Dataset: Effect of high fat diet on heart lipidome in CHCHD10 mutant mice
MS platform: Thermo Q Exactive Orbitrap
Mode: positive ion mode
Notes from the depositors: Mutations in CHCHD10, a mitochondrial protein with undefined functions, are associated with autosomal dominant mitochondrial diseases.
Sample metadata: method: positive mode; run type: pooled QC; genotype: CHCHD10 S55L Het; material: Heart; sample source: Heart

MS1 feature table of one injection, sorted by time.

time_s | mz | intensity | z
1254 | 651.5330 | 4.7e5 | -
1255 | 808.6190 | 3.6e6 | -
1255 | 754.5719 | 1.1e6 | 1
1255 | 827.6710 | 8.5e5 | -
1255 | 1182.7915 | 6.4e5 | -
1255 | 554.6135 | 5.2e5 | -
1257 | 864.6449 | 1.1e6 | 1
1257 | 798.5923 | 5.3e5 | -
1257 | 796.6606 | 4.7e5 | -
1258 | 794.6055 | 6.1e5 | -
1258 | 1173.7699 | 5.6e5 | -
1258 | 794.6476 | 3.6e5 | -
1259 | 568.5654 | 4.2e6 | 1
1259 | 603.5322 | 9.1e5 | 1
1259 | 822.6397 | 8.8e5 | -
1259 | 894.6260 | 7.4e5 | 1
1259 | 590.5474 | 5.9e5 | -
1259 | 742.6169 | 5.8e5 | -
1259 | 1050.7708 | 5.0e5 | -
1261 | 826.5698 | 6.0e5 | -
1261 | 809.5856 | 5.4e5 | -
1261 | 996.3091 | 4.6e5 | -
1261 | 800.5532 | 3.5e5 | -
1262 | 644.5602 | 8.4e6 | 1
1262 | 707.4997 | 5.6e6 | 1
1262 | 649.5156 | 3.8e6 | 1
1262 | 670.5757 | 3.3e6 | 1
1262 | 712.5843 | 2.9e6 | 1
1262 | 341.3043 | 2.5e6 | 1
1262 | 669.5441 | 2.5e6 | 1
1262 | 641.5106 | 2.3e6 | -
1262 | 902.6980 | 1.7e6 | 1
1262 | 665.4894 | 1.3e6 | 1
1262 | 738.6234 | 1.3e6 | -
1262 | 675.5318 | 1.2e6 | -
1262 | 615.4949 | 1.0e6 | 1
1262 | 657.4839 | 9.2e5 | 1
1262 | 717.5415 | 9.1e5 | 1
1262 | 771.6358 | 8.9e5 | -
1262 | 832.6208 | 6.2e5 | -
1262 | 311.2365 | 6.2e5 | -
1262 | 635.5407 | 5.0e5 | -
1262 | 588.5321 | 4.9e5 | -
1262 | 931.6886 | 4.8e5 | -
1262 | 773.5894 | 4.6e5 | -
1262 | 665.4594 | 4.5e5 | -
1262 | 846.6760 | 4.1e5 | -
1262 | 696.5758 | 4.0e5 | -
1262 | 733.5161 | 3.7e5 | -
1263 | 653.5494 | 3.1e6 | 1
1263 | 800.6153 | 2.1e6 | -
1263 | 828.6473 | 2.1e6 | 1
1263 | 683.5000 | 2.1e6 | 1
1263 | 609.5227 | 1.7e6 | -
1263 | 645.5430 | 1.7e6 | 1
1263 | 878.6981 | 1.5e6 | 1
1263 | 850.6306 | 1.3e6 | -
1263 | 909.7072 | 9.7e5 | 1
1263 | 655.5264 | 6.6e5 | 1
1263 | 645.4851 | 4.8e5 | -
1263 | 822.5973 | 4.0e5 | -
1263 | 576.5054 | 3.9e5 | -
1265 | 806.6039 | 6.7e6 | 1
1265 | 667.5259 | 6.3e6 | 1
1265 | 624.5552 | 3.9e6 | 1
1265 | 602.5471 | 3.3e6 | 1
1265 | 796.5818 | 3.0e6 | 1
1265 | 709.5158 | 2.9e6 | 1
1265 | 650.5707 | 2.7e6 | 1
1265 | 756.6331 | 2.4e6 | 1
1265 | 732.6246 | 1.4e6 | -
1265 | 629.5110 | 1.2e6 | 1
1265 | 664.6211 | 7.6e5 | 1
1265 | 389.3043 | 7.0e5 | -
1265 | 618.5214 | 6.7e5 | -
1265 | 589.5173 | 5.1e5 | -
1265 | 812.5519 | 4.0e5 | -
1266 | 693.5411 | 8.8e6 | 1
1266 | 758.6021 | 4.0e6 | 1
1266 | 782.6490 | 3.0e6 | 1
1266 | 612.5912 | 2.6e6 | 1
1266 | 770.5655 | 2.3e6 | 1
1266 | 671.5567 | 2.0e6 | 1
1266 | 632.5968 | 1.4e6 | 1
1266 | 894.6922 | 5.7e5 | 1
1266 | 785.5871 | 4.3e5 | -
1266 | 654.5789 | 3.9e5 | -
1268 | 828.5872 | 1.1e6 | 1
1268 | 1145.1237 | 7.8e5 | 1
1268 | 822.6725 | 7.5e5 | -
1268 | 626.5345 | 7.1e5 | -
1268 | 676.5317 | 7.0e5 | -
1268 | 745.6212 | 6.5e5 | -
1268 | 1129.2015 | 5.1e5 | 1
1268 | 832.5834 | 4.8e5 | -
1268 | 818.5631 | 4.5e5 | -
1268 | 769.4217 | 3.8e5 | -
1268 | 309.3258 | 3.6e5 | -
1269 | 1130.1243 | 8.3e6 | 1
1269 | 638.6548 | 6.0e6 | 1
1269 | 588.5506 | 3.7e6 | 1
1269 | 624.6411 | 3.5e6 | 1
1269 | 609.6035 | 3.3e6 | 1
1269 | 603.5216 | 2.6e6 | 1
1269 | 623.6188 | 2.2e6 | -
1269 | 852.6821 | 2.2e6 | -
1269 | 824.6152 | 2.0e6 | -
1269 | 1152.1059 | 2.0e6 | 1
1269 | 838.6813 | 2.0e6 | -
1269 | 610.6272 | 1.4e6 | 1
1269 | 960.7328 | 1.4e6 | 1
1269 | 876.6828 | 1.3e6 | 1
1269 | 982.7134 | 1.2e6 | 1
1269 | 310.3096 | 1.1e6 | -
1269 | 282.2785 | 1.0e6 | -
1269 | 634.5735 | 7.5e5 | -
1269 | 1158.7831 | 7.4e5 | 1
1269 | 630.6167 | 5.3e5 | -
1269 | 720.6711 | 5.3e5 | 1
1269 | 369.3511 | 4.9e5 | -
1269 | 893.6806 | 3.9e5 | -
1269 | 482.4045 | 3.5e5 | -
1269 | 770.6003 | 3.5e5 | -
1270 | 606.5813 | 8.7e6 | 1
1270 | 588.5708 | 6.0e6 | 1
1270 | 764.6384 | 2.4e6 | 1
1270 | 792.6678 | 1.5e6 | 1
1270 | 728.6386 | 1.1e6 | 1
1270 | 1136.8011 | 9.2e5 | 1
1270 | 618.5446 | 8.4e5 | 1
1270 | 698.5916 | 8.0e5 | -
1270 | 1171.1400 | 5.5e5 | 1
1270 | 853.6458 | 5.1e5 | 1
1270 | 650.6178 | 3.7e5 | -
1272 | 832.6619 | 7.7e6 | 1
1272 | 810.6823 | 6.3e6 | 1
1272 | 628.5629 | 3.5e6 | 1
1272 | 804.6459 | 2.5e6 | 1
1272 | 387.2886 | 1.4e6 | 1
1272 | 848.6364 | 1.3e6 | 1
1272 | 795.6088 | 7.2e5 | -
1272 | 744.5886 | 6.8e5 | 1
1272 | 791.6588 | 6.8e5 | -
1272 | 724.6077 | 5.6e5 | -
1272 | 623.5000 | 4.5e5 | -
1272 | 769.5933 | 4.0e5 | -
1273 | 849.6806 | 1.1e6 | -
1273 | 924.7833 | 6.1e5 | 1
1273 | 760.6145 | 4.7e5 | -
1273 | 631.4687 | 4.4e5 | -
1273 | 929.7374 | 3.8e5 | -
1274 | 830.6612 | 3.1e6 | 1
1274 | 839.6813 | 4.9e5 | -
1274 | 699.5945 | 4.1e5 | -
1276 | 833.7084 | 7.0e6 | 1
1276 | 811.6638 | 2.4e6 | 1
1276 | 774.6359 | 2.1e6 | 1
1276 | 822.6216 | 1.8e6 | 1
1276 | 855.6917 | 9.6e5 | -
1276 | 880.6735 | 8.5e5 | 1
1276 | 728.5950 | 6.1e5 | 1
1276 | 796.6182 | 3.7e5 | -
1277 | 766.6539 | 4.3e6 | 1
1277 | 839.6379 | 4.1e6 | 1
1277 | 568.5650 | 1.3e6 | 1
1277 | 908.6424 | 9.6e5 | 1
1277 | 858.6356 | 8.9e5 | 1
1277 | 922.7686 | 5.6e5 | 1
1277 | 622.6122 | 5.2e5 | -
1278 | 754.6540 | 2.1e6 | 1
1278 | 604.6016 | 9.2e5 | 1
1278 | 719.5565 | 8.6e5 | 1
1278 | 891.6536 | 5.9e5 | -
1278 | 948.7833 | 5.0e5 | -
1278 | 928.7599 | 4.1e5 | -
1278 | 802.5833 | 3.6e5 | -
1279 | 714.6020 | 4.1e6 | 1
1279 | 878.6981 | 4.1e6 | 1
1279 | 652.5511 | 3.7e6 | -
1279 | 607.4690 | 2.4e6 | 1
1279 | 704.6164 | 8.2e5 | 1
1279 | 1160.0017 | 7.6e5 | -
1279 | 656.6173 | 4.2e5 | -
1279 | 927.7229 | 3.6e5 | -
1281 | 678.5658 | 4.3e6 | 1
1281 | 628.5377 | 1.5e6 | -
1281 | 569.5131 | 1.2e6 | 1
1281 | 785.6243 | 9.7e5 | -
1281 | 831.6945 | 7.4e5 | -
1281 | 1167.7807 | 7.0e5 | -
1281 | 666.5817 | 6.7e5 | -
1281 | 490.4247 | 5.0e5 | -
1281 | 392.2869 | 4.3e5 | -
1281 | 676.5852 | 4.0e5 | -
1281 | 655.6054 | 3.7e5 | -
1281 | 535.5076 | 3.7e5 | -
1282 | 342.3076 | 3.6e6 | -
1282 | 1186.0162 | 3.5e6 | 1
1282 | 361.2730 | 3.0e6 | 1
1282 | 832.6187 | 1.9e6 | 1
1282 | 655.5647 | 1.7e6 | 1
1282 | 672.5911 | 1.5e6 | 1
1282 | 780.6684 | 1.1e6 | 1
1282 | 287.2364 | 1.0e6 | -
1282 | 949.7875 | 5.0e5 | -
1282 | 269.2258 | 4.1e5 | -
1284 | 646.5754 | 5.6e6 | 1
1284 | 693.5416 | 4.1e6 | 1
1284 | 912.7051 | 3.8e6 | 1
1284 | 651.5311 | 2.3e6 | -
1284 | 856.6759 | 2.1e6 | 1
1284 | 671.5586 | 1.6e6 | 1
1284 | 830.6022 | 1.3e6 | 1
1284 | 917.6616 | 9.4e5 | -
1284 | 895.6791 | 9.1e5 | 1
1284 | 950.7980 | 7.8e5 | -
1284 | 921.7560 | 4.9e5 | -
1285 | 725.3956 | 3.4e6 | 1
1285 | 852.6823 | 2.4e6 | 1
1285 | 918.6957 | 1.6e6 | 1
1285 | 798.6328 | 9.7e5 | -
1285 | 702.4875 | 6.6e5 | -
1285 | 265.2520 | 6.3e5 | -
1286 | 698.2536 | 8.6e6 | 1
1286 | 654.6018 | 9.2e5 | -
1286 | 620.5596 | 5.2e5 | -
1288 | 782.5679 | 4.9e6 | 1
1288 | 806.5682 | 4.6e6 | 1
1288 | 704.5814 | 3.4e6 | 1
1288 | 758.5680 | 2.9e6 | 1
1288 | 784.5828 | 2.3e6 | -
1288 | 532.4108 | 1.0e6 | -
1288 | 728.5036 | 8.7e5 | -
1288 | 705.4955 | 5.2e5 | -
1288 | 748.5255 | 4.1e5 | -
1288 | 836.5421 | 3.9e5 | -
1288 | 739.6270 | 3.8e5 | -
1289 | 365.3044 | 2.2e6 | 1
1289 | 711.5144 | 6.9e5 | -
1289 | 920.7529 | 4.3e5 | -
1289 | 701.4843 | 3.5e5 | -
1290 | 1193.7949 | 7.4e5 | 1
1290 | 712.6077 | 4.9e5 | -
1291 | 746.6067 | 4.8e6 | 1
1291 | 685.5161 | 3.3e6 | 1
1291 | 647.5587 | 3.3e6 | 1
1291 | 367.3201 | 1.9e6 | -
1291 | 644.5574 | 1.6e6 | -
1291 | 854.6966 | 1.2e6 | 1
1291 | 996.7300 | 1.0e6 | 1
1291 | 282.2784 | 4.2e5 | -
1291 | 389.3449 | 3.7e5 | -
1293 | 695.7010 | 5.2e6 | 1
1293 | 632.5374 | 4.1e6 | 1
1293 | 681.6853 | 3.9e6 | 1
1293 | 810.6357 | 3.6e6 | 1
1293 | 638.6149 | 2.7e6 | 1
1293 | 747.7321 | 2.4e6 | 1
1293 | 558.5602 | 2.3e6 | 1
1293 | 746.6409 | 2.0e6 | 1
1293 | 974.7492 | 2.0e6 | 1
1293 | 652.6337 | 1.8e6 | 1
1293 | 834.6355 | 1.5e6 | 1
1293 | 552.5711 | 1.4e6 | 1
1293 | 680.6180 | 1.3e6 | 1
1293 | 667.6663 | 9.8e5 | 1
1293 | 719.7017 | 7.1e5 | -
1293 | 878.7416 | 6.5e5 | 1
1293 | 920.7103 | 6.3e5 | -
1293 | 343.3107 | 4.6e5 | -
1293 | 926.7437 | 4.5e5 | -
1293 | 772.6561 | 4.4e5 | -
1293 | 883.6976 | 3.5e5 | -
1294 | 1188.1549 | 3.0e6 | 1
1294 | 684.5690 | 2.3e6 | 1
1294 | 733.7166 | 1.9e6 | 1
1294 | 622.5763 | 1.2e6 | -
1294 | 690.6482 | 1.2e6 | -
1294 | 264.2680 | 7.5e5 | -
1294 | 263.2364 | 6.6e5 | -
1294 | 704.6638 | 6.1e5 | -
1294 | 706.6331 | 4.3e5 | -
1295 | 726.6233 | 1.7e6 | 1
1295 | 579.5343 | 1.7e6 | 1
1295 | 828.6831 | 1.3e6 | -
1295 | 1052.7869 | 1.2e6 | 1
1295 | 610.5908 | 5.6e5 | -
1295 | 596.5612 | 4.5e5 | 1
1295 | 742.6168 | 3.9e5 | -
1297 | 758.6040 | 7.1e6 | 1
1297 | 579.5806 | 1.9e6 | 1
1297 | 578.6585 | 1.6e6 | 1
1297 | 561.5237 | 1.3e6 | 1
1297 | 840.6432 | 6.0e5 | 1
1297 | 808.6621 | 4.7e5 | -
1297 | 863.6953 | 4.4e5 | -
1297 | 757.5936 | 4.3e5 | -
1297 | 946.7682 | 4.2e5 | -
1297 | 786.6802 | 4.2e5 | -
1297 | 921.7121 | 3.9e5 | -
1297 | 262.2523 | 3.6e5 | -
1297 | 720.7046 | 3.6e5 | -
1297 | 1057.7419 | 3.5e5 | -
1298 | 841.7141 | 6.4e6 | 1
1298 | 732.5887 | 5.7e6 | 1
1298 | 721.7167 | 3.3e6 | 1
1298 | 658.5527 | 2.7e6 | 1
1298 | 707.7014 | 2.4e6 | 1
1298 | 752.6387 | 2.0e6 | 1
1298 | 714.6025 | 1.9e6 | 1
1298 | 664.6311 | 1.7e6 | 1
1298 | 779.6577 | 1.2e6 | -
1298 | 678.6500 | 9.8e5 | 1
1298 | 754.5699 | 8.9e5 | 1
1298 | 584.5759 | 8.7e5 | -
1298 | 693.6860 | 7.9e5 | 1
1299 | 894.6929 | 6.4e6 | 1
1299 | 693.5421 | 2.2e6 | 1
1299 | 830.7071 | 2.2e6 | 1
1299 | 904.7576 | 2.1e6 | 1
1299 | 866.6599 | 6.4e5 | 1
1299 | 626.6076 | 4.6e5 | -
1299 | 479.3725 | 3.5e5 | -
1301 | 803.6990 | 6.0e6 | 1
1301 | 798.6807 | 4.8e6 | 1
1301 | 820.6644 | 3.3e6 | 1
1301 | 780.6685 | 1.5e6 | 1
1301 | 1026.7726 | 1.2e6 | 1
1301 | 709.5147 | 6.7e5 | -
1301 | 575.5027 | 6.3e5 | -
1301 | 848.7298 | 4.3e5 | -
1302 | 784.6199 | 1.5e6 | -
1302 | 874.6519 | 1.3e6 | 1
1302 | 931.7776 | 1.1e6 | -
1302 | 774.6344 | 1.0e6 | -
1302 | 768.6271 | 8.6e5 | 1
1302 | 673.5954 | 5.1e5 | -
1302 | 843.6610 | 4.9e5 | -
1302 | 914.6157 | 4.0e5 | -
1303 | 853.6535 | 5.7e6 | 1
1303 | 838.1817 | 1.2e6 | -
1303 | 1024.7636 | 7.9e5 | 1
1303 | 1121.9954 | 3.8e5 | -
1303 | 756.6334 | 3.7e5 | -
1305 | 760.6193 | 3.2e6 | 1
1305 | 648.5621 | 1.3e6 | -
1305 | 905.6684 | 7.9e5 | 1
1305 | 667.5963 | 5.4e5 | -
1305 | 835.1736 | 3.6e5 | -
1306 | 669.5418 | 5.9e6 | -
1306 | 922.6584 | 1.2e6 | 1
1306 | 686.5198 | 8.5e5 | 1
1306 | 467.3727 | 7.7e5 | 1
1306 | 783.6071 | 5.6e5 | -
1306 | 692.5812 | 5.4e5 | 1
1306 | 363.2886 | 5.3e5 | -
1306 | 769.6673 | 4.0e5 | -
1306 | 895.6376 | 3.7e5 | 1
1306 | 536.1650 | 3.7e5 | -
1306 | 598.5590 | 3.5e5 | -
1307 | 670.5758 | 5.1e6 | 1
1307 | 740.6395 | 4.7e6 | 1
1307 | 385.2730 | 2.2e6 | 1
1307 | 675.5316 | 1.1e6 | 1
1307 | 651.5315 | 7.5e5 | 1
1307 | 671.5526 | 6.0e5 | -
1307 | 676.5858 | 5.8e5 | -
1307 | 892.6744 | 5.8e5 | -
1307 | 605.5127 | 4.4e5 | -
1307 | 809.5863 | 3.5e5 | -
1309 | 626.5710 | 4.8e6 | 1
1309 | 652.5867 | 3.7e6 | 1
1309 | 646.5763 | 1.8e6 | 1
1309 | 771.6102 | 1.4e6 | 1
1309 | 657.5420 | 1.3e6 | -
1309 | 493.3882 | 9.8e5 | 1
1309 | 591.5338 | 9.5e5 | 1
1309 | 745.5945 | 7.8e5 | -
1309 | 600.5553 | 7.2e5 | -
1309 | 831.6664 | 5.4e5 | -
1309 | 327.2887 | 4.9e5 | -
1309 | 691.5045 | 4.6e5 | -
1309 | 647.5005 | 4.3e5 | -
1309 | 718.5966 | 4.0e5 | -
1309 | 850.7470 | 3.5e5 | -
1310 | 792.6701 | 5.5e6 | 1
1310 | 666.6384 | 5.4e6 | 1
1310 | 631.5266 | 1.9e6 | 1
1310 | 389.3043 | 1.4e6 | 1
1310 | 688.6203 | 1.3e6 | 1
1310 | 850.6726 | 1.2e6 | 1
1310 | 797.6258 | 9.9e5 | 1
1310 | 617.5478 | 5.2e5 | -
1310 | 877.7294 | 5.2e5 | -
1310 | 633.4846 | 5.0e5 | 1
1310 | 668.5303 | 4.8e5 | -
1310 | 906.7298 | 4.3e5 | -
1310 | 1076.7883 | 4.0e5 | 1
1310 | 836.7314 | 3.9e5 | -
1310 | 857.6825 | 3.4e5 | -
